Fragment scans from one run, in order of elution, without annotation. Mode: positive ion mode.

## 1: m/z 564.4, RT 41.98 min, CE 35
strong (>30%): 547.3
medium (5-30%): 527.8
weak (<5%): 177.0 265.1 309.1 353.1 441.3 459.2 503.2 523.2 529.3

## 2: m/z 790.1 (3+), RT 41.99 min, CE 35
strong (>30%): 499.5 844.8 958.9 1016.0 1970.5 1991.4
medium (5-30%): 491.0 549.1 679.3 720.3 778.9 845.6 901.6 902.2 959.7 1016.9 1938.1 1990.3

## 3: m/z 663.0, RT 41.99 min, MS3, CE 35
strong (>30%): 645.4 654.3
medium (5-30%): 226.1 339.1 355.1 401.4 454.4 465.8 515.4 539.4 567.5 605.5 614.7 619.5 644.4 646.1
weak (<5%): 259.2 646.8

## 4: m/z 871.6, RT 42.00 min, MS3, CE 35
strong (>30%): 515.4 854.7
medium (5-30%): 262.6 401.5 425.3 521.6 550.4 551.1 567.7 584.2 644.7 652.6 663.4 669.4 698.2 804.3 838.1 853.3

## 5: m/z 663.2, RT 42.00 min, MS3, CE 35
strong (>30%): 355.2 645.7 654.4
medium (5-30%): 226.1 454.3 515.5 516.6 539.4 551.6 567.3 605.5 636.4 644.5 646.7 655.1
weak (<5%): 288.4 424.7 568.3

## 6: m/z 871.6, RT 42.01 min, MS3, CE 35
strong (>30%): 480.2 498.4 515.6 680.6 838.6 855.5
medium (5-30%): 481.6 504.5 516.5 522.4 549.5 550.2 567.4 584.0 636.8 812.2 853.5 854.3

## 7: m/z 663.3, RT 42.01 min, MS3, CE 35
strong (>30%): 645.8 654.2 655.0
medium (5-30%): 226.0 244.2 288.5 355.2 424.1 454.4 455.3 515.6 565.6 567.4 605.6 606.6 637.0 644.6 646.7

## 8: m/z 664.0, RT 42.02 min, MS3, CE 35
strong (>30%): 645.1 645.9 646.6 654.7
medium (5-30%): 257.8 355.3 356.2 454.3 455.4 469.3 515.4 564.2 567.5 568.3 606.0 615.0 637.7 655.4

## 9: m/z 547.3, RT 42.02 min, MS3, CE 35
strong (>30%): 177.0 265.2 309.1 353.2 459.2 503.4
medium (5-30%): 221.1 254.9 263.1 266.9 311.3 312.9 327.4 371.2 441.3 485.3 528.6 529.4

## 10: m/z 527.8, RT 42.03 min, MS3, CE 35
strong (>30%): 373.7 483.9 515.0
medium (5-30%): 260.8 320.3 500.7

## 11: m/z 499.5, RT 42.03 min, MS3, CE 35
strong (>30%): 451.1 469.6 490.5 491.4
medium (5-30%): 314.5 338.4 402.1 418.1 420.9 441.9 451.9 455.9 460.9 478.4 481.5 482.7
weak (<5%): 293.0 470.3

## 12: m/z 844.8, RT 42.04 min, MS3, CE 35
strong (>30%): 256.2 430.2 499.3 499.9 575.1 592.4 658.5 673.3 691.5 727.3 814.2 823.6 824.5 827.7 835.8 836.6
medium (5-30%): 314.2 807.7

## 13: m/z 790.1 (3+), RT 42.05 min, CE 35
strong (>30%): 499.5 844.8 958.8 1015.6 1016.3 1968.2 1987.3 1992.2
medium (5-30%): 490.8 679.1 720.2 720.9 845.6 901.9 959.6 1956.2 1982.7 1989.3

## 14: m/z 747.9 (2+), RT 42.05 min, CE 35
strong (>30%): 663.0
medium (5-30%): 624.3 730.7 737.5 871.6 970.7
weak (<5%): 515.6 644.6 654.3 719.4 720.4 851.5 980.4 1099.8 1190.6 1207.6 1303.6 1320.6

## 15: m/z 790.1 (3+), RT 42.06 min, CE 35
strong (>30%): 499.5 844.6 845.3
medium (5-30%): 548.9 679.2 720.3 778.8 901.5 902.1 958.5 959.3 1007.4 1015.5 1016.4 1934.3 1966.7 1975.2 1990.9

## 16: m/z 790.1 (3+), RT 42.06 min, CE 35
strong (>30%): 499.6 844.9 1015.9 1987.6 1999.6
medium (5-30%): 490.7 549.1 720.4 778.9 845.8 901.9 958.6 959.4 980.7 1016.6 1932.3 1945.7 1946.5

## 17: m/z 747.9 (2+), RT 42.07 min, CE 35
strong (>30%): 663.2
medium (5-30%): 515.4 624.4 730.9 737.4 871.5
weak (<5%): 644.5 654.1 664.1 720.3 738.8 758.4 970.7 980.5 1099.8 1207.6 1303.6 1320.6

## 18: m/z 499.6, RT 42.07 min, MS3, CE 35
strong (>30%): 450.9 490.7
medium (5-30%): 402.5 412.3 421.2 469.4 482.3 491.6
weak (<5%): 175.1 328.4 341.1 421.9 452.4 456.1 460.6 475.4 476.1 484.8

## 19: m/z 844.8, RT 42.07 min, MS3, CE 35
strong (>30%): 592.5 673.6 691.4 823.4 824.6 829.6 836.0
medium (5-30%): 314.0 421.3 429.4 499.4 549.0 593.6 796.0 810.5 827.1 827.9 836.6

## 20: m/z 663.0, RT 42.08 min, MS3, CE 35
strong (>30%): 226.1 355.3 454.4 644.6 645.6 654.2
medium (5-30%): 338.2 401.5 426.4 435.1 453.7 515.5 539.4 550.3 567.3 605.4 606.1 619.5

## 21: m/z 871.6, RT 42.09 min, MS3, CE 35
strong (>30%): 324.3 369.2 407.3 515.5 522.2 771.1 853.4 854.6
medium (5-30%): 477.2 537.1 635.6 707.1 794.7 809.8 836.9 841.8

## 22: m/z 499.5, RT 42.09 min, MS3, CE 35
strong (>30%): 469.4 490.4 491.1
medium (5-30%): 175.2 315.5 393.9 402.4 442.2 450.9 451.7 453.4 456.1 460.6 468.6 482.2
weak (<5%): 323.2 420.8 470.1

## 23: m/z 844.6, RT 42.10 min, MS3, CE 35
strong (>30%): 823.8 835.8
medium (5-30%): 451.5 452.3 499.5 528.6 547.4 548.9 564.5 575.0 592.3 637.3 647.6 673.7 691.4 722.5 801.2 827.3

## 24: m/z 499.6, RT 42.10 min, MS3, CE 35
strong (>30%): 490.6 491.5
medium (5-30%): 175.0 402.4 421.4 433.9 442.2 450.9 452.4 481.5
weak (<5%): 443.0 453.6 469.2 470.3 475.5 476.5 482.6 484.6

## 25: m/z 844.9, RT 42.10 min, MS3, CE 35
strong (>30%): 338.1 450.3 491.9 500.4 546.5 592.5 605.5 678.9 691.4 714.2 722.5 823.6 824.7 826.8 835.7 836.5
medium (5-30%): 419.2 788.6

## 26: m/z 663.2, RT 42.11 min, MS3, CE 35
strong (>30%): 355.3 567.4 605.6 645.6 654.7
medium (5-30%): 357.1 358.2 454.2 515.5 516.4 540.2 619.0 623.3 626.4 631.8 642.7 644.6 654.0

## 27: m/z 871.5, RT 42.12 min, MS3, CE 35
strong (>30%): 261.1 400.4 515.5 609.8 854.7
medium (5-30%): 383.0 425.4 471.5 652.1 698.3 724.8

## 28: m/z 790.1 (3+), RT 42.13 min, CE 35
strong (>30%): 499.5 844.8 958.8 1015.9
medium (5-30%): 549.2 720.4 778.7 845.8 901.5 902.2 950.5 959.7 1016.8 1912.1 1959.8 1964.9 1988.8 1994.4

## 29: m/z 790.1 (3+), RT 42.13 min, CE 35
strong (>30%): 499.5 844.8 958.8 1015.9 1988.0
medium (5-30%): 548.9 679.1 720.3 722.8 845.7 901.9 997.7 1354.6 1962.7 1967.6 1981.9 1991.6 1998.3

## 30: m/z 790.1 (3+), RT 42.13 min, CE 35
strong (>30%): 499.5 720.5 844.7 958.9 1015.9
medium (5-30%): 500.5 549.3 679.2 722.6 778.9 845.7 901.5 902.3 959.9 1016.9 1936.5 1955.8 1967.9

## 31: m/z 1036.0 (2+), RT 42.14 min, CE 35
strong (>30%): 1816.1 1929.1 1988.1
medium (5-30%): 1094.4 1151.5 1172.7 1187.8 1473.6 1820.9 1888.2 1893.2 1901.9 1927.6 1966.9 1975.1 1986.6 1987.3 1998.2

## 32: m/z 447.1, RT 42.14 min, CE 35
strong (>30%): 285.1

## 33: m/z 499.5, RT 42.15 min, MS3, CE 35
strong (>30%): 451.0 490.7
medium (5-30%): 175.0 394.0 402.1 403.3 421.0 442.0 452.2 460.7 469.5 472.9 475.3
weak (<5%): 390.7 393.2 411.8 447.5 484.4

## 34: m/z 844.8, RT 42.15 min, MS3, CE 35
strong (>30%): 546.4 592.4 692.4 823.4 835.7 836.6
medium (5-30%): 432.1 461.3 499.9 548.7 594.3 673.1 679.1 691.3 782.5 796.4 801.2 801.8

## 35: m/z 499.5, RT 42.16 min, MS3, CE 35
strong (>30%): 469.3 490.6
medium (5-30%): 175.0 323.4 384.7 403.9 412.4 421.3 422.0 442.2 451.1 452.5 460.6 491.4
weak (<5%): 402.4 473.9 481.6 492.0

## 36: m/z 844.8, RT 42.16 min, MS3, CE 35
strong (>30%): 592.2 664.5 723.0 795.9 823.5 827.7 836.0
medium (5-30%): 450.5 462.4 564.6 565.4 574.4 663.5 666.7 692.5 782.6 806.8 824.6

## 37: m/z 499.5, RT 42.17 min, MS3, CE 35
strong (>30%): 490.6
medium (5-30%): 421.3 451.1 452.4 469.4 473.9 475.5 481.6 482.4 491.5
weak (<5%): 175.1 355.8 394.0 417.4 433.8 442.4 460.5 477.0

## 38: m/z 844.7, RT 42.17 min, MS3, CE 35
strong (>30%): 836.0
medium (5-30%): 235.2 332.0 451.3 461.2 499.9 546.2 593.5 647.3 664.6 673.3 679.1 691.5 722.7 786.7 823.5 836.6 842.0

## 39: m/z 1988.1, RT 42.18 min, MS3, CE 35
strong (>30%): 1941.0 1947.8 1983.4
medium (5-30%): 1701.8 1850.4 1874.0 1883.4 1905.2 1913.8 1943.9 1950.5 1954.6 1959.9 1970.5 1971.8 1972.9 1980.5 1986.5

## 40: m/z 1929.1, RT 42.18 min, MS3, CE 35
strong (>30%): 1860.8
medium (5-30%): 1680.5 1763.1 1828.1 1846.4 1866.5 1874.1 1875.5 1884.7 1892.6 1900.8 1905.9 1913.5 1926.3
weak (<5%): 1759.4 1764.8 1782.7 1924.5

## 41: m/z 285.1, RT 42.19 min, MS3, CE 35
strong (>30%): 270.1
medium (5-30%): 145.0 225.1 229.2 257.2 267.2
weak (<5%): 166.9 169.1 181.3 197.1 201.2 210.8 241.1 243.0 252.0 285.1

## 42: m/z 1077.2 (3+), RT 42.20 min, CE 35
strong (>30%): 1942.9 1976.2 1981.1 1989.3 1994.4
medium (5-30%): 1821.1 1950.7 1952.0 1954.6 1970.8 1979.8 1993.2 1997.7
weak (<5%): 640.3 1002.3 1011.1 1512.9 1924.4

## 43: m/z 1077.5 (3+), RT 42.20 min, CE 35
strong (>30%): 687.4 977.6 983.7 1010.8 1031.1 1046.4 1058.8 1190.1 1209.6 1855.7 1916.0 1929.5 1936.1 1937.7 1942.8 1964.1 1991.1 1998.4

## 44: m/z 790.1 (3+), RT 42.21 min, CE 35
strong (>30%): 499.5 720.4 844.5 845.2 958.9 1015.9 1969.9 1989.1 1992.0 1998.6
medium (5-30%): 549.0 850.6 901.6 902.3 1911.7 1946.7 1968.4 1981.2

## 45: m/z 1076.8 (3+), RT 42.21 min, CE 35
strong (>30%): 943.7 1010.9 1511.5 1954.6 1957.4 1961.8 1984.2 1988.4 1992.3 1993.4 1998.9
medium (5-30%): 1058.9 1313.9 1889.0 1893.7 1942.6 1974.1 1978.2

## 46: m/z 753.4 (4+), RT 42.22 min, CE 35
strong (>30%): 692.8
medium (5-30%): 923.5 1922.2 1981.7 1988.8
weak (<5%): 688.3 694.0 780.7 786.3 795.5 884.3 885.1 891.0 1931.6 1940.6 1965.9 1991.6 1999.1

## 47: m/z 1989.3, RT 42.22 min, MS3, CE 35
strong (>30%): 1936.6 1959.4 1963.2 1971.6 1981.8
medium (5-30%): 1837.1 1841.4 1867.7 1886.5 1890.2 1906.1 1915.8 1934.6 1941.5 1955.3 1961.6 1972.9 1978.5

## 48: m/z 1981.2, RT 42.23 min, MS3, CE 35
strong (>30%): 1977.2
medium (5-30%): 1944.6 1952.6 1974.9 1977.9 1981.5
weak (<5%): 1804.2 1847.0 1913.6 1914.9 1916.9 1921.5 1950.3 1956.2 1958.3 1961.3 1963.1 1968.7

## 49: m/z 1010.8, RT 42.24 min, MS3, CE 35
strong (>30%): 452.1 647.6 762.1 792.5 901.5 952.7
medium (5-30%): 331.2 437.4 601.5 841.2 989.3

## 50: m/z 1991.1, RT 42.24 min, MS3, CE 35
strong (>30%): 1902.7 1920.9 1934.9 1953.7 1974.1 1979.9 1987.3
medium (5-30%): 1865.4 1894.2 1947.9 1951.8 1954.9 1966.0 1969.4 1971.1 1981.9 1983.7 1986.5

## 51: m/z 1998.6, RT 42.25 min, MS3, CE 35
strong (>30%): 1910.3 1920.5 1925.5 1926.6 1937.6 1941.3 1943.1 1948.8 1954.9 1957.2 1966.8 1981.3 1982.8
medium (5-30%): 1866.8 1911.5 1957.8 1960.7 1961.7

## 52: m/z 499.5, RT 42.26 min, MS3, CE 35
strong (>30%): 421.3 450.9 490.5
medium (5-30%): 157.3 174.9 394.0 402.4 405.0 433.3 451.9 471.5 476.3 481.9 491.6
weak (<5%): 355.8

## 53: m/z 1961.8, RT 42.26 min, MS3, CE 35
strong (>30%): 1866.3
medium (5-30%): 1770.1 1800.8 1850.3 1864.5 1889.2 1897.2 1898.6 1908.0 1925.4 1927.5 1934.3 1935.3 1950.6 1951.7 1953.2 1956.1 1960.2

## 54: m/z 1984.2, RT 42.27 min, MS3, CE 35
strong (>30%): 1901.2 1930.8 1943.2 1956.6 1958.6 1961.9 1971.1 1979.9
medium (5-30%): 1740.8 1866.7 1878.1 1896.5 1905.4 1910.9 1932.8 1943.8 1959.3 1977.2

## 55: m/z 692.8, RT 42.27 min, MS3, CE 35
strong (>30%): 590.1
medium (5-30%): 377.6 584.8 590.8 638.9 639.6 662.9 669.5
weak (<5%): 335.8 412.4 425.1 477.8 540.2 541.6 549.4 578.5 624.4 641.2

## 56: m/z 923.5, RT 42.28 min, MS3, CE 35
strong (>30%): 482.6 884.5 912.0
medium (5-30%): 688.4 787.6 807.4 836.3 885.2

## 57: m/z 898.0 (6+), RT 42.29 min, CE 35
strong (>30%): 836.7 856.7 859.5 948.9 952.2 972.1 1921.2 1960.7 1987.2 1996.1 1999.0
medium (5-30%): 872.1 944.9 968.7 980.9 1132.1 1953.1 1986.4

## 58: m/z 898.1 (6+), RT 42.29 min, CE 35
strong (>30%): 952.4 1984.7
medium (5-30%): 607.2 856.6 859.6 924.9 948.9 972.2 1027.1 1031.4 1915.7 1953.9 1974.9
weak (<5%): 875.3 944.9 953.2 964.5 981.3

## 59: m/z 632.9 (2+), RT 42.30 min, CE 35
strong (>30%): 478.3 573.4 765.2 769.5 826.5 830.6 1131.7 1132.7
medium (5-30%): 417.3 421.2 470.4 520.0 552.3 575.3 674.3 729.8 770.6 887.7

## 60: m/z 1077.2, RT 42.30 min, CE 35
strong (>30%): 640.5 687.6 747.2 831.8 839.6 918.0 944.0 961.8 977.6 979.0 994.8 1002.2 1011.0 1011.7 1013.0 1056.8 1059.5 1060.2

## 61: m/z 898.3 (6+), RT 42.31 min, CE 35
strong (>30%): 856.6 859.6 948.9 952.5 972.3
medium (5-30%): 508.3 607.3 818.1 836.7 925.2 968.9 981.1 1128.0 1945.6 1958.6 1960.6 1968.1 1989.0

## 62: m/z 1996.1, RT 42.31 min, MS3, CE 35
strong (>30%): 1958.2 1984.5
medium (5-30%): 1836.9 1874.6 1884.8 1918.3 1919.8 1921.8 1966.9 1969.7 1974.4 1975.7 1979.2 1991.2 1992.2 1993.5
weak (<5%): 1888.3 1962.3

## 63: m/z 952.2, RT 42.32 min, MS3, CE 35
strong (>30%): 842.2 885.4 902.0 925.1 928.7 937.9
medium (5-30%): 499.4 731.6 759.9 772.0 845.0 854.7 888.8 893.4 903.1 908.2 929.5 939.4

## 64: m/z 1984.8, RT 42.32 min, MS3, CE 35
strong (>30%): 1927.9 1940.2 1942.9
medium (5-30%): 1797.0 1850.1 1941.1 1949.3 1953.8 1954.9 1955.6 1967.9 1969.0 1971.8 1972.8 1976.7 1978.6 1981.8 1983.1

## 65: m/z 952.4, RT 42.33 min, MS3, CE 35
strong (>30%): 902.7 906.1 925.1 928.5 938.2
medium (5-30%): 628.2 812.9 826.5 856.7 885.7 922.8 933.9 939.5
weak (<5%): 659.6 827.4 908.6 942.0 942.9

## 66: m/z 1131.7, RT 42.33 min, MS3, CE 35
strong (>30%): 1103.6
medium (5-30%): 830.3 933.7
weak (<5%): 1087.8

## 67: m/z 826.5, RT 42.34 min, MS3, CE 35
strong (>30%): 694.5 729.6
medium (5-30%): 362.2 370.4 410.4 467.5 481.5 556.4 574.6 666.6 683.6 695.4 711.7 730.7 766.3 808.4 809.7 814.6

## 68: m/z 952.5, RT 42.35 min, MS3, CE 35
strong (>30%): 902.5 906.0 925.3 928.7
medium (5-30%): 760.4 816.0 819.9 844.6 852.0 856.9 866.7 872.0 881.5 885.0 921.5 923.7 930.1 931.2

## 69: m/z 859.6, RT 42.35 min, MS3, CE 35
strong (>30%): 818.2 836.6
medium (5-30%): 374.2 736.7 808.2 842.0 847.5
weak (<5%): 839.3 840.6

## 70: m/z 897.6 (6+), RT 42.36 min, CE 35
strong (>30%): 856.7 859.6 948.7 952.4 972.2 1986.8 1988.1
medium (5-30%): 607.3 836.8 924.9 928.7 968.8 981.3 1031.1 1127.8 1921.1 1945.9 1958.2

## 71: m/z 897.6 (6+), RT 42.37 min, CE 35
strong (>30%): 856.7 859.6 948.9 952.6 972.3
medium (5-30%): 607.2 818.0 836.8 925.2 928.5 968.8 981.3 1031.4 1127.8 1861.3 1931.0 1988.6 1999.2

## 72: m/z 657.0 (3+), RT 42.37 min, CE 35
strong (>30%): 557.6 835.5 836.1
medium (5-30%): 589.5 595.2 691.0 804.9 826.9 892.3 1961.6
weak (<5%): 300.0 608.7 681.8 748.0 1925.9 1939.4 1967.8 1970.7

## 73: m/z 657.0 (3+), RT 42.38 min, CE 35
strong (>30%): 557.5 835.7
medium (5-30%): 595.1 691.0 892.2 1952.3
weak (<5%): 300.1 551.4 589.4 590.2 608.4 682.1 827.1 894.7 1938.5 1948.7 1957.0 1970.3

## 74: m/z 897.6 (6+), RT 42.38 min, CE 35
strong (>30%): 859.4 925.1 948.8 952.3 972.2
medium (5-30%): 830.6 853.2 856.4 874.9 968.7 981.3 1027.3 1031.1 1958.6 1993.3 1997.9 1998.8 1999.9

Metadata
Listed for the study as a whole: food metagenome, blank sample
Instrument: LTQ-FT (Thermo Fisher Scientific)
Sample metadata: organism: food metagenome; food: Pork hum
Project: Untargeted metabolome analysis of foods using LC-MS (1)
